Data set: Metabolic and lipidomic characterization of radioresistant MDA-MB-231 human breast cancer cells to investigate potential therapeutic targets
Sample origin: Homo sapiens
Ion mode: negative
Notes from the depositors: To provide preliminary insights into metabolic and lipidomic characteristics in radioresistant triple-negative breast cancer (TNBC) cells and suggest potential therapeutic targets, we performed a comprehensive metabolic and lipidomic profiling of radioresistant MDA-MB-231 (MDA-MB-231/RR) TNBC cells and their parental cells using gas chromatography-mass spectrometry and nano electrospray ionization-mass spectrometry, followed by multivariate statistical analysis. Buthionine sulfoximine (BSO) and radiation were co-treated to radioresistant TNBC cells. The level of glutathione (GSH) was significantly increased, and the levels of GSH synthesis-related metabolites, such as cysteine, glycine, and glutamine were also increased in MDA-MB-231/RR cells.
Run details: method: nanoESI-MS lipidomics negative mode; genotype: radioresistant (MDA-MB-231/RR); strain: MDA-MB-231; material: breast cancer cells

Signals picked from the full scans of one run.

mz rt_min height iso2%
558.9 0.82 7.5e3 -
564.2 0.83 1.3e4 -
584.1 0.83 1.2e4 -
566.2 0.83 9.5e3 -
562.1 0.83 8.6e3 -
583.2 0.83 7.9e3 -
608.2 0.83 7.6e3 -
585.6 0.84 1.0e4 -
562.5 0.84 1.2e4 -
612.2 0.84 8.2e3 -
807.2 0.84 7.7e3 -
537.0 0.84 1.3e4 -
587.3 0.84 7.8e3 -
760.1 0.84 7.6e3 -
584.7 0.84 1.6e4 -
566.0 0.84 9.4e3 -
787.3 0.85 8.2e3 -
785.4 0.85 1.1e4 -
562.9 0.86 1.8e4 -
788.3 0.86 1.2e4 -
584.9 0.86 1.7e4 -
565.2 0.86 1.3e4 -
586.7 0.86 1.0e4 -
747.6 0.86 7.8e3 -
786.1 0.87 1.2e4 -
585.6 0.87 1.2e4 -
587.3 0.87 8.1e3 -
788.6 0.87 1.0e4 -
594.4 0.87 9.1e3 -
788.2 0.88 1.1e4 -
612.2 0.89 8.0e3 -
563.9 0.90 1.5e4 -
785.5 0.90 8.6e3 -
535.1 0.90 1.0e4 -
611.1 0.90 8.3e3 -
563.0 0.90 1.8e4 -
586.3 0.90 9.4e3 -
584.9 0.91 1.5e4 -
566.3 0.91 9.1e3 -
747.5 0.91 8.2e3 -
807.8 0.91 8.2e3 -
807.8 0.91 7.6e3 -
593.8 0.92 8.5e3 -
608.7 0.92 8.3e3 -
596.2 0.92 7.6e3 -
537.0 0.92 1.4e4 -
562.1 0.92 8.9e3 -
885.5 0.92 8.4e3 -
582.4 0.92 8.6e3 -
608.1 0.92 8.4e3 -
608.4 0.93 7.9e3 -
786.2 0.93 1.4e4 -
536.6 0.93 1.2e4 -
585.6 0.94 8.5e3 -
785.9 0.94 1.4e4 -
718.6 0.94 8.4e3 -
586.7 0.94 7.9e3 -
606.8 0.94 7.7e3 -
616.0 0.94 9.4e3 -
807.8 0.94 8.3e3 -
760.3 0.95 9.9e3 -
564.1 0.95 1.3e4 -
788.0 0.95 1.1e4 -
609.9 0.95 7.6e3 -
788.2 0.96 1.3e4 -
594.3 0.96 1.2e4 -
885.5 0.96 9.6e3 -
566.1 0.96 9.6e3 -
785.9 0.96 1.3e4 -
586.6 0.96 8.3e3 -
560.9 0.96 8.0e3 -
609.0 0.96 7.8e3 -
537.0 0.97 1.4e4 -
586.0 0.97 9.3e3 -
587.0 0.98 9.8e3 -
582.9 0.98 8.6e3 -
584.3 0.98 1.4e4 -
562.3 0.98 8.6e3 -
747.5 0.98 7.9e3 -
585.1 0.99 1.6e4 -
564.3 0.99 1.4e4 -
787.8 0.99 8.9e3 -
788.1 0.99 8.8e3 -
610.4 0.99 8.2e3 -
564.7 0.99 1.2e4 -
563.0 1.00 1.9e4 -
759.9 1.00 9.3e3 -
788.7 1.00 8.8e3 -
608.1 1.00 8.3e3 -
583.3 1.00 7.9e3 -
566.2 1.00 8.0e3 -
562.5 1.01 1.4e4 -
584.1 1.01 9.6e3 -
616.1 1.01 7.9e3 -
596.2 1.01 7.7e3 -
563.3 1.01 1.5e4 -
785.4 1.02 9.7e3 -
535.2 1.02 8.7e3 -
562.1 1.02 8.3e3 -
610.8 1.02 8.2e3 -
564.7 1.02 1.3e4 -
788.0 1.02 1.0e4 -
787.4 1.02 8.1e3 -
534.7 1.02 7.6e3 -
885.6 1.03 7.6e3 -
761.1 1.04 7.6e3 -
537.0 1.04 1.6e4 -
564.0 1.04 1.3e4 -
565.3 1.04 1.2e4 -
786.9 1.04 1.0e4 -
566.1 1.04 9.7e3 -
582.6 1.04 8.6e3 -
785.7 1.05 1.1e4 -
610.1 1.05 8.4e3 -
584.8 1.05 1.7e4 -
564.0 1.05 1.4e4 -
586.7 1.05 1.1e4 -
759.8 1.05 7.8e3 -
608.9 1.05 7.6e3 -
565.0 1.05 1.5e4 -
594.2 1.06 1.1e4 -
584.1 1.06 1.1e4 -
760.5 1.06 7.7e3 -
788.2 1.06 1.0e4 -
587.1 1.07 1.1e4 -
535.0 1.07 8.5e3 -
585.8 1.07 8.6e3 -
583.0 1.07 8.6e3 -
565.1 1.08 1.4e4 -
584.6 1.08 1.3e4 -
616.0 1.08 8.6e3 -
535.2 1.08 9.8e3 -
807.6 1.08 7.9e3 -
786.2 1.08 1.5e4 -
747.6 1.09 8.4e3 -
760.4 1.09 9.7e3 -
885.4 1.09 8.4e3 -
788.4 1.09 1.3e4 -
534.8 1.10 8.0e3 -
789.0 1.10 7.9e3 -
609.0 1.10 7.6e3 -
807.8 1.10 8.9e3 -
563.6 1.10 8.7e3 -
561.8 1.10 8.7e3 -
562.2 1.10 8.0e3 -
585.3 1.10 1.5e4 -
594.1 1.11 1.3e4 -
566.3 1.11 7.8e3 -
537.0 1.11 1.2e4 -
610.4 1.11 8.1e3 -
596.2 1.11 7.9e3 -
584.9 1.11 1.7e4 -
562.7 1.11 1.3e4 -
586.4 1.11 1.0e4 -
885.7 1.12 1.1e4 -
759.9 1.12 9.2e3 -
584.3 1.12 1.0e4 -
563.0 1.12 2.0e4 -
608.2 1.12 9.8e3 -
536.6 1.12 8.6e3 -
611.0 1.12 8.3e3 -
535.0 1.12 8.1e3 -
609.9 1.12 7.6e3 -
584.6 1.13 1.4e4 -
787.8 1.13 1.1e4 -
760.2 1.13 8.9e3 -
568.2 1.13 8.4e3 -
612.2 1.13 7.8e3 -
786.1 1.14 1.5e4 -
807.8 1.14 8.6e3 -
616.3 1.14 8.4e3 -
595.1 1.14 7.8e3 -
563.3 1.14 1.5e4 -
785.2 1.14 8.8e3 -
885.6 1.14 1.0e4 -
585.1 1.15 1.5e4 -
785.6 1.15 1.5e4 -
788.0 1.15 1.0e4 -
808.2 1.15 8.0e3 -
566.4 1.16 8.9e3 -
582.7 1.16 7.9e3 -
585.7 1.16 9.4e3 -
535.0 1.16 9.0e3 -
564.6 1.16 1.1e4 -
584.4 1.17 1.3e4 -
558.9 1.17 7.7e3 -
562.4 1.17 1.2e4 -
808.1 1.17 8.8e3 -
615.9 1.17 8.5e3 -
564.2 1.18 1.4e4 -
566.1 1.18 9.2e3 -
563.1 1.18 1.9e4 -
785.5 1.18 1.2e4 -
787.8 1.19 1.1e4 -
585.8 1.19 9.1e3 -
760.1 1.19 8.8e3 -
585.1 1.19 1.6e4 -
760.5 1.19 9.3e3 -
563.8 1.20 1.1e4 -
586.8 1.20 9.5e3 -
561.2 1.20 7.7e3 -
747.5 1.20 8.0e3 -
788.4 1.20 1.3e4 -
565.0 1.20 1.3e4 -
537.0 1.20 1.3e4 -
610.1 1.20 9.2e3 -
807.1 1.21 7.7e3 -
583.9 1.21 8.5e3 -
885.6 1.21 1.0e4 -
564.1 1.22 1.3e4 -
577.9 1.22 8.2e3 -
608.9 1.22 8.1e3 -
760.0 1.22 8.8e3 -
807.5 1.23 8.8e3 -
789.2 1.23 9.3e3 -
886.6 1.23 8.3e3 -
785.6 1.23 1.2e4 -
610.3 1.23 8.4e3 -
596.1 1.23 8.2e3 -
789.3 1.23 8.2e3 -
787.2 1.23 1.1e4 -
583.2 1.23 8.2e3 -
561.8 1.23 7.8e3 -
594.2 1.24 1.3e4 -
718.6 1.24 7.8e3 -
594.4 1.24 9.9e3 -
788.4 1.24 1.3e4 -
616.0 1.24 7.6e3 -
786.4 1.25 1.4e4 -
584.6 1.25 1.5e4 -
535.1 1.25 9.3e3 -
564.0 1.26 1.3e4 -
586.8 1.26 1.1e4 -
785.2 1.26 8.1e3 -
611.1 1.26 8.0e3 -
562.5 1.26 1.4e4 -
607.0 1.26 7.9e3 -
564.3 1.26 1.3e4 -
566.1 1.26 9.8e3 -
584.3 1.26 1.3e4 -
563.7 1.26 1.3e4 -
612.2 1.26 8.1e3 -
787.1 1.27 9.8e3 -
563.0 1.27 1.7e4 -
586.1 1.27 1.0e4 -
747.6 1.27 7.8e3 -
760.2 1.27 1.0e4 -
885.7 1.27 9.2e3 -
536.3 1.27 8.2e3 -
609.1 1.28 8.0e3 -
607.9 1.28 7.8e3 -
565.1 1.28 1.4e4 -
610.1 1.28 8.4e3 -
596.2 1.28 7.9e3 -
578.1 1.28 7.8e3 -
761.1 1.28 7.9e3 -
747.5 1.28 8.1e3 -
562.0 1.29 9.2e3 -
584.0 1.29 8.6e3 -
608.7 1.29 8.2e3 -
807.2 1.29 8.0e3 -
563.0 1.29 1.7e4 -
586.8 1.30 1.0e4 -
760.5 1.30 7.6e3 -
787.3 1.30 8.1e3 -
587.0 1.30 1.1e4 -
535.1 1.30 9.7e3 -
564.0 1.31 1.3e4 -
534.7 1.31 7.7e3 -
564.3 1.31 1.5e4 -
537.0 1.31 1.3e4 -
565.6 1.31 9.4e3 -
563.7 1.32 1.0e4 -
885.6 1.32 1.3e4 -
785.6 1.32 1.1e4 -
585.5 1.33 1.0e4 -
584.5 1.33 1.5e4 -
808.2 1.34 9.0e3 -
786.8 1.34 1.1e4 -
537.3 1.34 1.1e4 -
565.0 1.34 1.3e4 -
561.2 1.34 9.5e3 -
562.6 1.35 1.3e4 -
786.1 1.35 1.5e4 -
759.7 1.35 7.8e3 -
594.2 1.35 1.5e4 -
608.7 1.35 7.6e3 -
577.9 1.35 7.7e3 -
584.9 1.36 1.7e4 -
594.3 1.36 1.0e4 -
565.3 1.36 1.2e4 -
558.9 1.36 8.0e3 -
807.6 1.36 8.0e3 -
785.3 1.37 8.5e3 -
788.2 1.37 1.3e4 -
786.6 1.37 1.3e4 -
564.8 1.37 1.3e4 -
596.2 1.37 8.6e3 -
563.6 1.37 1.1e4 -
564.1 1.38 1.3e4 -
787.0 1.38 9.6e3 -
608.4 1.38 8.0e3 -
566.2 1.38 7.9e3 -
718.5 1.38 7.7e3 -
583.8 1.38 8.4e3 -
616.0 1.39 8.4e3 -
582.4 1.39 7.9e3 -
610.3 1.39 8.1e3 -
807.5 1.39 9.7e3 -
585.6 1.40 8.4e3 -
586.0 1.40 9.3e3 -
535.1 1.40 8.6e3 -
808.1 1.40 8.4e3 -
560.9 1.40 7.6e3 -
787.9 1.40 1.1e4 -
610.3 1.40 8.0e3 -
885.5 1.40 1.2e4 -
787.3 1.40 9.3e3 -
747.6 1.40 8.9e3 -
612.0 1.41 8.0e3 -
582.9 1.41 7.8e3 -
564.2 1.41 1.1e4 -
537.0 1.42 1.4e4 -
596.4 1.42 1.1e4 -
584.8 1.42 1.5e4 -
563.4 1.42 1.4e4 -
785.6 1.42 1.1e4 -
566.1 1.42 9.3e3 -
761.2 1.42 8.3e3 -
885.5 1.43 1.0e4 -
759.9 1.43 1.0e4 -
616.0 1.43 8.6e3 -
786.6 1.43 1.3e4 -
586.8 1.43 9.4e3 -
807.7 1.44 9.1e3 -
594.1 1.44 1.3e4 -
562.1 1.44 9.9e3 -
565.1 1.44 1.2e4 -
788.0 1.44 1.1e4 -
616.1 1.44 9.0e3 -
563.1 1.45 1.8e4 -
785.1 1.45 8.4e3 -
608.5 1.45 8.0e3 -
564.2 1.45 1.3e4 -
562.2 1.46 1.2e4 -
807.5 1.46 8.9e3 -
535.0 1.46 8.7e3 -
786.2 1.46 1.6e4 -
785.6 1.46 1.4e4 -
586.2 1.46 8.3e3 -
747.6 1.46 9.9e3 -
563.8 1.47 1.3e4 -
578.0 1.47 7.6e3 -
584.7 1.47 1.6e4 -
785.8 1.47 1.4e4 -
610.0 1.47 8.2e3 -
760.5 1.48 8.7e3 -
583.8 1.48 8.4e3 -
564.6 1.48 9.1e3 -
788.8 1.49 9.9e3 -
596.1 1.49 7.9e3 -
558.9 1.49 7.6e3 -
536.3 1.49 8.6e3 -
586.2 1.49 8.4e3 -
562.1 1.50 1.0e4 -
586.0 1.50 1.0e4 -
787.0 1.50 9.6e3 -
785.4 1.50 1.0e4 -
789.4 1.50 8.1e3 -
564.9 1.50 1.3e4 -
564.3 1.50 1.3e4 -
608.1 1.50 8.0e3 -
586.9 1.51 9.3e3 -
566.0 1.51 9.2e3 -
565.7 1.51 1.0e4 -
718.6 1.51 7.9e3 -
563.0 1.51 1.8e4 -
578.1 1.51 7.5e3 -
612.1 1.51 7.5e3 -
807.3 1.51 7.9e3 -
760.3 1.52 8.5e3 -
610.5 1.52 7.9e3 -
585.1 1.52 1.6e4 -
885.6 1.52 1.2e4 -
787.4 1.52 1.0e4 -
610.4 1.52 1.0e4 -
787.8 1.52 9.5e3 -
788.5 1.53 1.4e4 -
594.3 1.54 1.2e4 -
593.7 1.54 7.7e3 -
808.7 1.54 7.7e3 -
562.6 1.55 1.3e4 -
564.5 1.55 1.1e4 -
566.1 1.55 9.3e3 -
584.8 1.55 1.7e4 -
596.1 1.55 7.7e3 -
594.2 1.56 1.4e4 -
789.0 1.56 9.6e3 -
536.7 1.56 9.2e3 -
565.1 1.56 1.3e4 -
